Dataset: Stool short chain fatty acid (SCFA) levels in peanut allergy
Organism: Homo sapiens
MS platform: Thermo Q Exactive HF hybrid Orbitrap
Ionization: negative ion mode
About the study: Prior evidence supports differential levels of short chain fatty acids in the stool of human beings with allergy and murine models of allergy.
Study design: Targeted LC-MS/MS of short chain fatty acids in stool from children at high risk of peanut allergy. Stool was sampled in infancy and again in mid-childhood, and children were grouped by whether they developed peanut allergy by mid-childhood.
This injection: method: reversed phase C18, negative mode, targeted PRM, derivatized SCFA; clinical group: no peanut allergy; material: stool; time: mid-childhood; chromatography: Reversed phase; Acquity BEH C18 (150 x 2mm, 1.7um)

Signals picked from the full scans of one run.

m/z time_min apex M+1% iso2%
218.963 5.68 3.6e3 - -
356.888 5.68 3.6e3 - -
365.889 5.68 6.1e3 - -
274.961 5.68 4.8e3 - -
318.875 5.68 4.1e3 - -
193.926 5.68 3.7e3 - -
360.975 5.68 3.6e3 - -
226.901 5.68 3.5e3 - -
235.991 5.69 1.1e4 - -
464.879 5.69 4.2e3 - -
440.890 5.69 7.7e3 - -
469.913 5.69 4.6e3 - -
390.892 5.69 3.5e3 - -
288.937 5.70 8.6e3 - -
289.886 5.70 5.0e3 - -
324.943 5.70 4.8e3 - -
287.913 5.70 4.8e3 - -
186.113 5.70 4.5e3 - -
161.045 5.70 4.2e3 - -
328.895 5.70 3.9e3 - -
270.126 5.70 9.6e3 - -
311.935 5.70 8.0e3 - -
244.888 5.70 6.2e3 - -
395.962 5.71 6.3e3 - -
393.850 5.71 4.9e3 - -
204.966 5.71 4.7e3 - -
213.887 5.71 4.6e3 - -
244.948 5.71 8.6e3 - -
373.906 5.71 5.5e3 - -
267.887 5.72 6.0e3 - -
157.872 5.72 1.4e4 - -
235.992 5.72 9.2e3 - -
278.922 5.72 9.0e3 - -
323.909 5.72 6.3e3 - -
181.016 5.72 5.5e3 - -
160.982 5.72 5.0e3 - -
492.806 5.72 4.9e3 - -
163.039 5.73 7.1e3 - -
376.904 5.73 5.5e3 - -
185.006 5.73 7.3e3 - -
300.997 5.74 1.7e4 - -
222.911 5.74 1.2e4 - -
407.991 5.74 1.2e4 - -
315.012 5.74 1.1e4 - -
179.065 5.74 1.0e4 - -
246.936 5.74 9.7e3 - -
411.063 5.74 9.0e3 - -
210.983 5.74 8.1e3 - -
232.046 5.74 1.4e4 - -
174.914 5.74 1.0e4 - -
175.968 5.74 8.4e3 - -
401.926 5.74 7.6e3 - -
373.981 5.74 6.7e3 - -
288.953 5.74 5.7e3 - -
273.092 5.75 1.3e4 - -
254.926 5.75 1.1e4 - -
196.343 5.75 9.1e3 - -
197.812 5.75 8.4e3 - -
286.970 5.75 6.7e3 - -
371.983 5.75 1.4e4 - -
327.921 5.75 8.6e3 - -
194.947 5.75 7.4e3 - -
390.902 5.75 6.6e3 - -
277.094 5.76 1.4e4 - -
305.994 5.76 1.4e4 - -
329.155 5.76 1.2e4 - -
340.003 5.76 1.1e4 - -
456.074 5.76 7.8e3 - -
307.002 5.76 1.2e4 - -
399.957 5.76 1.2e4 - -
295.982 5.76 1.1e4 - -
300.977 5.76 1.1e4 - -
294.915 5.76 1.0e4 - -
428.118 5.76 1.8e4 - -
151.050 5.76 1.8e4 - -
252.997 5.76 1.6e4 - -
153.063 5.76 1.6e4 - -
234.050 5.76 1.4e4 - -
258.056 5.76 9.7e3 - -
241.066 5.76 8.5e3 - -
433.133 5.76 7.8e3 - -
180.929 5.76 6.8e3 - -
477.974 5.77 1.6e4 - -
311.165 5.77 1.3e4 - -
343.002 5.77 1.2e4 - -
310.055 5.77 8.7e3 - -
410.990 5.77 2.0e4 - -
300.932 5.77 1.4e4 - -
248.900 5.77 1.4e4 - -
218.982 5.77 1.3e4 - -
292.025 5.77 1.1e4 - -
366.989 5.77 1.0e4 - -
297.001 5.77 9.7e3 - -
184.889 5.77 8.8e3 - -
271.065 5.77 8.1e3 - -
257.909 5.77 7.1e3 - -
396.938 5.77 6.0e3 - -
154.946 5.77 5.4e3 - -
285.092 5.78 1.5e4 - -
181.080 5.78 1.2e4 - -
167.034 5.78 1.1e4 - -
450.072 5.78 9.5e3 - -
225.915 5.78 9.4e3 - -
311.935 5.78 8.7e3 - -
316.906 5.78 8.7e3 - -
150.946 5.78 7.3e3 - -
291.956 5.78 1.8e4 - -
400.910 5.78 1.2e4 - -
347.955 5.78 1.2e4 - -
309.048 5.78 1.1e4 - -
181.015 5.78 8.2e3 - -
468.897 5.78 8.0e3 - -
462.879 5.78 7.0e3 - -
357.011 5.78 6.5e3 - -
271.013 5.79 1.7e4 - -
182.977 5.79 1.6e4 - -
275.906 5.79 1.3e4 - -
224.921 5.79 1.2e4 - -
222.916 5.79 1.1e4 - -
322.904 5.79 1.1e4 - -
223.902 5.79 8.9e3 - -
179.034 5.79 6.8e3 - -
385.939 5.79 6.4e3 - -
206.057 5.79 1.3e4 - -
294.943 5.79 1.1e4 - -
283.947 5.79 7.8e3 - -
398.082 5.80 1.3e4 - -
176.951 5.80 9.6e3 - -
370.887 5.80 8.0e3 - -
324.120 5.80 7.9e3 - -
300.068 5.80 5.5e3 - -
236.759 5.80 1.0e4 - -
359.853 5.80 9.2e3 - -
437.849 5.80 8.2e3 - -
162.982 5.80 6.8e3 - -
376.904 5.80 5.4e3 - -
176.960 5.80 1.6e4 - -
227.038 5.80 1.2e4 - -
157.050 5.80 9.1e3 - -
200.165 5.80 7.3e3 - -
324.943 5.80 4.7e3 - -
266.067 5.81 1.7e4 - -
488.829 5.81 1.1e4 - -
216.937 5.81 9.6e3 - -
182.896 5.81 9.3e3 - -
196.885 5.81 8.3e3 - -
179.065 5.81 8.1e3 - -
158.892 5.81 7.7e3 - -
216.919 5.81 7.6e3 - -
286.912 5.81 7.6e3 - -
244.888 5.81 6.9e3 - -
166.014 5.81 5.2e3 - -
157.086 5.81 4.6e3 - -
411.894 5.81 1.2e4 - -
235.990 5.81 1.2e4 - -
226.110 5.81 1.1e4 - -
157.872 5.81 1.1e4 - -
320.904 5.81 8.7e3 - -
189.888 5.81 8.4e3 - -
237.908 5.81 7.5e3 - -
314.851 5.81 6.2e3 - -
267.848 5.81 5.5e3 - -
162.912 5.81 4.1e3 - -
226.997 5.82 1.5e4 - -
169.050 5.82 8.7e3 - -
429.860 5.82 7.8e3 - -
350.859 5.82 7.6e3 - -
174.001 5.82 6.9e3 - -
183.913 5.82 6.4e3 - -
294.915 5.82 8.1e3 - -
255.922 5.82 6.8e3 - -
164.035 5.82 5.5e3 - -
246.164 5.82 5.4e3 - -
367.907 5.83 6.1e3 - -
315.864 5.83 4.9e3 - -
286.970 5.83 4.1e3 - -
180.923 5.83 7.8e3 - -
191.931 5.83 7.2e3 - -
398.887 5.83 6.2e3 - -
224.913 5.83 5.0e3 - -
464.879 5.83 4.5e3 - -
229.108 5.83 3.9e3 - -
339.909 5.84 9.9e3 - -
166.926 5.84 9.3e3 - -
489.871 5.84 5.2e3 - -
186.887 5.84 4.0e3 - -
395.909 5.84 4.0e3 - -
178.815 5.84 1.7e4 - -
229.937 5.84 6.6e3 - -
180.929 5.84 6.5e3 - -
301.935 5.84 6.1e3 - -
244.960 5.84 5.2e3 - -
393.850 5.84 4.4e3 - -
190.904 5.84 4.3e3 - -
311.169 5.84 4.1e3 - -
334.881 5.84 4.0e3 - -
390.892 5.84 3.8e3 - -
377.858 5.84 3.7e3 - -
447.177 5.85 1.0e4 - -
352.873 5.85 8.5e3 - -
175.968 5.85 6.2e3 - -
351.901 5.85 6.2e3 - -
181.016 5.85 6.0e3 - -
187.934 5.85 5.8e3 - -
207.051 5.85 5.7e3 - -
343.894 5.85 5.2e3 - -
218.970 5.85 4.7e3 - -
389.892 5.85 4.4e3 - -
318.875 5.85 4.4e3 - -
430.929 5.85 4.2e3 - -
385.874 5.85 3.8e3 - -
392.847 5.85 4.9e3 - -
342.948 5.85 4.3e3 - -
244.154 5.86 4.9e3 - -
402.899 5.86 4.9e3 - -
174.915 5.86 4.8e3 - -
250.047 5.86 1.6e4 - -
174.996 5.86 8.4e3 - -
219.931 5.86 5.2e3 - -
180.812 5.86 4.9e3 - -
161.045 5.86 3.7e3 - -
282.073 5.86 1.1e4 - -
187.941 5.86 9.7e3 - -
369.861 5.86 6.3e3 - -
285.927 5.86 5.1e3 - -
319.984 5.86 4.1e3 - -
181.937 5.87 8.4e3 - -
202.918 5.87 7.1e3 - -
254.906 5.87 5.0e3 - -
155.931 5.87 4.5e3 - -
267.909 5.87 1.2e4 - -
319.888 5.87 4.1e3 - -
186.113 5.87 3.6e3 - -
235.862 5.88 1.0e4 - -
164.035 5.88 4.9e3 - -
248.892 5.88 3.7e3 - -
218.934 5.88 3.5e3 - -
187.014 5.88 4.9e3 - -
295.882 5.88 4.2e3 - -
181.917 5.88 3.8e3 - -
198.113 5.88 3.8e3 - -
274.961 5.88 3.6e3 - -
194.988 5.89 4.3e3 - -
311.852 5.89 5.2e3 - -
276.922 5.89 3.8e3 - -
363.876 5.89 3.7e3 - -
209.919 5.90 5.3e3 - -
327.860 5.90 4.1e3 - -
198.966 5.90 4.0e3 - -
225.062 5.90 3.8e3 - -
354.896 5.90 4.2e3 - -
178.921 5.90 3.6e3 - -
189.921 5.90 3.5e3 - -
252.099 5.91 1.1e4 - -
180.923 5.91 8.4e3 - -
291.865 5.91 7.5e3 - -
179.902 5.91 3.9e3 - -
377.858 5.92 4.9e3 - -
492.806 5.92 3.9e3 - -
293.885 5.92 1.4e4 - -
235.991 5.92 9.9e3 - -
304.918 5.92 7.5e3 - -
174.997 5.92 6.8e3 - -
340.886 5.92 4.6e3 - -
318.875 5.92 4.4e3 - -
159.886 5.92 4.3e3 - -
256.921 5.92 4.2e3 - -
390.892 5.92 3.8e3 - -
356.888 5.93 4.4e3 - -
283.929 5.93 3.9e3 - -
276.922 5.93 3.8e3 - -
207.836 5.94 1.4e4 - -
222.983 5.94 4.7e3 - -
168.923 5.94 4.2e3 - -
433.837 5.94 3.9e3 - -
200.129 5.94 3.6e3 - -
209.833 5.94 5.0e3 - -
168.980 5.94 3.7e3 - -
214.107 5.95 4.8e3 - -
259.014 5.95 4.3e3 - -
257.819 5.95 3.8e3 - -
205.839 5.95 1.5e4 - -
187.061 5.95 4.5e3 - -
171.019 5.95 3.6e3 - -
375.844 5.96 5.1e3 - -
207.918 5.96 4.8e3 - -
373.906 5.96 3.8e3 - -
180.812 5.96 4.7e3 - -
325.907 5.96 4.6e3 - -
339.100 5.96 3.8e3 - -
263.890 5.96 3.5e3 - -
268.094 5.97 6.8e3 - -
411.855 5.97 5.9e3 - -
240.903 5.97 4.3e3 - -
439.067 5.97 4.2e3 - -
316.875 5.97 3.8e3 - -
439.057 5.97 3.7e3 - -
298.943 5.97 4.5e3 - -
445.054 5.97 4.0e3 - -
250.047 5.98 1.9e4 - -
189.132 5.98 1.9e4 - -
217.865 5.98 1.3e4 - -
437.980 5.98 1.1e4 - -
405.067 5.98 8.6e3 - -
337.080 5.98 7.0e3 - -
399.048 5.98 5.2e3 - -
364.040 5.98 4.9e3 - -
241.914 5.98 4.0e3 - -
213.887 5.98 3.9e3 - -
296.053 5.98 3.8e3 - -
200.997 5.98 1.7e4 - -
235.991 5.98 9.9e3 - -
291.074 5.98 9.8e3 - -
477.064 5.98 9.0e3 - -
174.997 5.98 7.6e3 - -
339.074 5.98 4.8e3 - -
342.948 5.98 4.6e3 - -
159.869 5.98 4.1e3 - -
221.800 5.98 3.7e3 - -
243.956 5.98 3.5e3 - -
439.978 5.99 7.5e3 - -
342.087 5.99 4.8e3 - -
231.871 5.99 4.0e3 - -
268.907 5.99 4.2e3 - -
329.839 6.00 6.3e3 - -
244.154 6.00 3.6e3 - -
227.092 6.00 3.5e3 - -
201.076 6.00 4.1e3 - -
293.126 6.00 3.7e3 - -
222.983 6.01 4.7e3 - -
341.906 6.01 4.3e3 - -
248.892 6.01 4.2e3 - -
173.118 6.01 3.9e3 - -
373.906 6.01 3.7e3 - -
260.072 6.01 3.6e3 - -
438.874 6.02 4.4e3 - -
171.019 6.03 3.7e3 - -
264.909 6.03 3.5e3 - -
207.919 6.04 4.9e3 - -
462.879 6.04 4.8e3 - -
196.946 6.04 1.5e4 - -
180.930 6.04 6.4e3 - -
191.107 6.04 4.8e3 - -
280.920 6.04 4.8e3 - -
425.072 6.04 4.6e3 - -
150.946 6.05 5.8e3 - -
160.915 6.05 4.2e3 - -
207.976 6.05 4.1e3 - -
172.982 6.05 3.9e3 - -
327.860 6.05 3.9e3 - -
298.942 6.05 3.8e3 - -
311.169 6.05 3.5e3 - -
224.803 6.05 3.7e3 - -
154.946 6.05 3.5e3 - -
305.918 6.06 6.6e3 - -
160.982 6.06 3.6e3 - -
265.131 6.06 6.1e3 - -
221.800 6.06 4.1e3 - -
261.893 6.06 4.1e3 - -
189.132 6.06 8.9e3 - -
172.069 6.06 3.6e3 - -
446.169 6.07 4.5e3 - -
157.872 6.08 8.5e3 - -
327.921 6.08 7.3e3 - -
180.923 6.08 7.2e3 - -
417.925 6.08 6.3e3 - -
319.888 6.08 4.8e3 - -
348.954 6.08 4.3e3 - -
198.966 6.08 4.2e3 - -
159.869 6.08 4.1e3 - -
287.913 6.08 3.9e3 - -
356.888 6.08 3.8e3 - -
303.932 6.08 3.6e3 - -
171.027 6.08 6.3e3 - -
180.930 6.08 5.3e3 - -
305.074 6.08 4.0e3 - -
235.990 6.08 1.1e4 - -
174.996 6.08 8.1e3 - -
210.950 6.08 4.4e3 - -
193.926 6.08 4.4e3 - -
180.813 6.08 4.1e3 - -
231.871 6.08 3.8e3 - -
178.921 6.08 3.6e3 - -
240.994 6.09 1.5e4 - -
273.924 6.09 6.4e3 - -
181.016 6.09 6.0e3 - -
249.030 6.09 5.1e3 - -
342.825 6.09 4.9e3 - -
214.107 6.09 4.3e3 - -
227.092 6.09 3.8e3 - -
308.982 6.09 1.6e4 - -
298.944 6.09 4.0e3 - -
198.113 6.09 3.6e3 - -
263.150 6.10 8.0e3 - -
240.903 6.10 4.1e3 - -
196.943 6.10 3.7e3 - -
211.908 6.10 3.6e3 - -
153.996 6.11 6.2e3 - -
283.065 6.11 4.6e3 - -
194.988 6.11 4.3e3 - -
